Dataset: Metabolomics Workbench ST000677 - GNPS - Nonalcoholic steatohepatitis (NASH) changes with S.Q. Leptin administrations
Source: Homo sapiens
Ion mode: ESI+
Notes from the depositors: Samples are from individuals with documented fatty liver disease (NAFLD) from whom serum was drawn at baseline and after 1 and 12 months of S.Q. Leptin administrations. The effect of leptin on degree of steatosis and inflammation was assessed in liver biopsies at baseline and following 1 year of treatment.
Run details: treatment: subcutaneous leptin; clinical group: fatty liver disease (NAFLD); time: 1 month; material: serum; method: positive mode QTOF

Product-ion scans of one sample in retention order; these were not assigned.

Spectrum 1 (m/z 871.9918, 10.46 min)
m/e  Abund
184.0712  5
261.2216  6
550.4979  14
551.4973  5
571.4642  9
572.5648  15
573.4863  54
573.5202  13
574.4846  64
574.5133  21
575.5060  100
576.5016  32
576.5213  17
577.5181  22
578.5128  7
597.5004  30
598.4769  8
598.4983  15
599.5020  33
599.5308  12
600.4848  6
600.5056  10
600.5366  7
601.5222  42
601.5607  13
603.5290  4
615.6340  6
784.5770  47
854.7305  76
854.7570  12
854.7719  5
854.8224  7
855.6924  5
855.7383  24

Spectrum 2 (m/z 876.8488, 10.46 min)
m/e  Abund
263.2368  6
264.2406  6
265.2507  5
575.5040  47
576.5075  89
577.5116  96
578.5221  87
579.5256  85
601.5205  43
602.5234  94
603.5262  100
604.5406  14
605.5425  17
841.7594  9
859.7692  49
873.9955  8

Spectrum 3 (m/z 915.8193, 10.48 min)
m/e  Abund
59.0623  8
610.8735  29
611.8802  83
612.8873  70
613.8926  29
897.8793  5
915.8162  100

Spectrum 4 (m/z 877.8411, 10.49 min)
m/e  Abund
575.4970  14
576.5063  49
577.5109  85
578.5178  100
579.5263  76
580.5309  60
601.5214  8
602.5239  43
603.5272  87
604.5304  79
605.5403  10
606.5444  9
842.7576  5
860.7690  30
874.9975  4

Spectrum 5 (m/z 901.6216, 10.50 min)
m/e  Abund
263.2366  7
265.2523  5
289.2527  6
339.2895  8
340.2934  4
575.5048  8
576.5082  12
577.5195  29
578.5230  40
599.5042  36
600.5073  51
601.5178  93
602.5213  100
603.5342  79
604.5369  87
605.5525  9
606.5526  17
627.5352  29
628.5385  48
866.7709  18
883.7755  6
884.7789  92
898.9307  8

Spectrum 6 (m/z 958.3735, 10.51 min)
m/e  Abund
88.1124  91
102.1262  28
577.5269  7
601.5157  12
601.5588  4
603.5311  5
605.5463  5
905.7562  59
955.8081  6
955.8308  4
958.3743  100

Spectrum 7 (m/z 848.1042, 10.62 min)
m/e  Abund
240.2567  4
263.2383  5
547.4673  27
548.4688  45
548.4904  10
549.4539  7
549.4791  62
549.5040  46
550.4794  52
550.5037  39
550.5204  7
551.5024  82
552.4968  10
565.5010  27
573.5113  14
574.4890  64
575.5034  100
576.5026  10
576.5317  12
577.5104  97
579.5530  10
602.5169  70
830.7270  16

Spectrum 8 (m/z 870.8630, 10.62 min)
m/e  Abund
264.2672  16
392.3934  2
573.4858  3
575.5061  1
586.6108  1
597.4985  2
599.5070  2
614.6212  23
853.7318  1
870.8690  100

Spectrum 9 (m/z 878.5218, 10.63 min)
m/e  Abund
575.5051  4
576.5090  11
577.5193  61
578.5231  100
579.5261  56
580.5380  10
581.5433  6
603.5363  35
604.5394  78
605.5427  47
861.7870  7

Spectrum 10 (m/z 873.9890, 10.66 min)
m/e  Abund
263.2393  4
314.2784  8
369.3539  7
573.4877  13
574.4919  32
575.5041  82
576.5103  100
577.5166  18
578.5204  19
591.5384  18
599.4989  25
599.5328  10
600.5049  65
601.5143  16
601.5297  4
602.5245  28
603.5164  8
603.5466  6
786.5999  5
838.7432  5
856.7443  52
856.8000  4
856.8486  5
857.7537  9

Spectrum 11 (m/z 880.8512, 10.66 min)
m/e  Abund
577.5176  15
578.5241  43
579.5248  78
580.5311  100
581.5339  70
582.5451  12
583.5562  5
604.5378  17
605.5379  51
606.5460  63
607.5489  52
863.7968  9

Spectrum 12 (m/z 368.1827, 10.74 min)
m/e  Abund
88.1119  100
89.1153  43
90.1184  7
102.0952  5
323.3204  6

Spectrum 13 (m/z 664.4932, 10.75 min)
m/e  Abund
147.1118  6
229.1931  4
369.3522  100
496.2661  21
552.3249  12
552.3555  17
608.3880  39
647.5440  12

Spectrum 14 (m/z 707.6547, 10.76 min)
m/e  Abund
59.0615  18
369.3459  11
369.3630  5
410.4099  3
690.6617  5
707.6501  100

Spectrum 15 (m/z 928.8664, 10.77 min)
m/e  Abund
271.2410  6
289.2532  11
339.2895  6
341.3062  6
577.5218  12
579.5364  25
599.5024  8
601.5201  27
603.5359  24
605.5516  94
607.5661  5
627.5356  88
629.5518  100
631.5666  37
633.5807  7
655.5670  35
893.7975  12
910.8943  11
911.8087  62
925.8718  5

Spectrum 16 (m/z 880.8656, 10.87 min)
m/e  Abund
551.5035  22
577.5208  19
578.5260  59
579.5309  80
580.5406  63
581.5441  65
605.5497  16
606.5568  62
607.5634  100

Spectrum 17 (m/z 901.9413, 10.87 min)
m/e  Abund
578.5223  7
600.5209  4
601.5229  42
602.5238  100
603.5382  31
604.5373  62
628.5401  7
866.7685  5
884.7820  26
901.9370  6

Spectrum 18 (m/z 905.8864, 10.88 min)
m/e  Abund
575.5048  5
576.5085  8
577.5220  9
578.5248  16
603.5364  65
604.5400  89
605.5516  76
606.5546  100
607.5708  19
608.5711  34
631.5688  12
632.5724  27
888.8148  14
902.9528  5

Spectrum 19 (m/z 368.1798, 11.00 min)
m/e  Abund
88.1123  100
89.1160  54
90.1203  5
323.3179  7

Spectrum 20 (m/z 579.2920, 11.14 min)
m/e  Abund
301.1416  100
579.2916  19

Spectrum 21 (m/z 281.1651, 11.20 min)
m/e  Abund
149.0229  58
150.0263  81
151.0285  100
205.0866  4
206.0897  9
207.0928  18
281.1654  23

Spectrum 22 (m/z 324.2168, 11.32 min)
m/e  Abund
86.0984  3
113.0597  3
149.0232  51
205.0872  30
279.1565  43
307.2602  9
324.2159  100

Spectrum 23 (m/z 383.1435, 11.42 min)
m/e  Abund
301.1410  100
383.1470  11

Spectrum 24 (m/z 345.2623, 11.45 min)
m/e  Abund
77.0359  4
82.9471  6
88.1105  5
88.1184  7
98.9812  8
102.1261  7
104.9911  11
155.0277  10
173.0406  6
174.9900  6
180.9781  7
181.0204  24
215.0244  7
226.9949  24
229.1051  47
230.1037  5
234.0384  10
251.0476  22
262.9857  41
277.2196  16
282.9761  8
285.0824  5
285.1685  100
295.2264  8
304.1536  27
309.2437  17
326.8936  6
327.2386  16
328.0134  49
328.0800  100
328.1132  9
328.2065  21

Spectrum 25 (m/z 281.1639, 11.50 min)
m/e  Abund
149.0223  56
150.0257  84
151.0275  100
205.0862  4
206.0892  8
207.0918  19
281.1646  25

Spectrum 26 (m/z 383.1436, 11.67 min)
m/e  Abund
301.1410  100
383.1452  12

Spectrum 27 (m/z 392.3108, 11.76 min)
m/e  Abund
149.0228  100
150.0261  49
167.0334  14
168.0367  7
279.1587  5
280.1626  8

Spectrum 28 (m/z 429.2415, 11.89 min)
m/e  Abund
59.0622  2
88.1120  3
102.1290  2
103.1310  1
128.9524  1
163.1080  1
165.0906  12
177.0925  1
186.1197  1
191.1042  1
203.1465  1
205.1214  1
219.1386  1
248.9804  1
275.2119  1
289.2191  1
301.1430  1
319.1997  1
324.9711  1
341.0175  1
368.9084  1
368.9745  1
371.1674  5
383.3295  2
384.9547  1
387.3230  1
401.3331  1
411.2627  1
411.3582  1
412.2859  1
429.2414  100
